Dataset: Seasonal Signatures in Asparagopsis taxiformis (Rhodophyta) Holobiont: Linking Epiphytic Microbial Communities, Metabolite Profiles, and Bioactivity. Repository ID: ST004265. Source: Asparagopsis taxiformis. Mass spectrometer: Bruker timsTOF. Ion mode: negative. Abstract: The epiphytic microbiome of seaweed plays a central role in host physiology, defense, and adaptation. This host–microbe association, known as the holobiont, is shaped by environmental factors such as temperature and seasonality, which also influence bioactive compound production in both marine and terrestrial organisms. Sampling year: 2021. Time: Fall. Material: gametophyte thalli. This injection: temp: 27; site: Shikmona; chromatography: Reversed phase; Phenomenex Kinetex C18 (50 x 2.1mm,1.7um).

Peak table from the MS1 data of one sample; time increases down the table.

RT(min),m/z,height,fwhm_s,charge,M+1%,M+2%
4.48,156.943,1.2e3,10,-,-,-
4.50,808.438,2.5e3,12,-,-,-
4.51,806.440,2.8e3,13,-,-,-
4.51,282.776,1.7e3,13,-,-,-
4.51,312.915,1.4e3,7,-,-,-
4.53,192.969,2.2e3,31,-,-,-
4.53,190.971,2.1e3,29,-,-,-
4.53,804.442,2.1e3,12,-,-,-
4.53,117.929,1.8e3,10,-,-,-
4.53,362.810,1.5e3,10,-,-,-
4.55,324.755,4.5e3,14,-,-,-
4.57,438.730,3.6e3,14,-,-,-
4.57,268.828,1.6e3,22,-,-,-
4.58,178.051,2.2e3,13,-,-,-
4.58,510.663,1.7e3,10,-,-,-
4.58,448.752,1.4e3,8,-,-,-
4.60,404.761,4.4e3,13,-,-,-
4.60,410.756,3.6e3,14,-,-,-
4.60,440.728,3.4e3,13,-,-,-
4.60,508.672,1.3e3,5,-,-,-
4.62,144.045,2.4e3,14,-,-,-
4.62,520.774,1.7e3,8,-,-,-
4.62,512.657,1.5e3,11,-,-,-
4.62,502.763,1.4e3,6,-,-,-
4.62,446.753,1.3e3,13,-,-,-
4.64,518.775,1.7e3,9,-,-,-
4.64,140.919,1.3e3,7,-,-,-
4.64,374.728,1.2e3,9,-,-,-
4.67,314.816,3.2e3,19,-,-,-
4.67,140.978,1.4e3,24,-,-,-
4.69,316.814,3.3e3,17,-,-,-
4.69,143.108,2.5e3,9,-,-,-
4.69,326.833,2.1e3,14,-,-,-
4.71,426.751,3.3e3,15,-,-,-
4.71,346.842,2.3e3,17,-,-,-
4.71,328.831,1.3e3,5,-,-,-
4.72,306.829,3.7e3,14,-,-,-
4.72,302.833,3.7e3,11,-,-,-
4.72,470.673,3.0e3,11,-,-,-
4.72,424.752,1.8e3,14,-,-,-
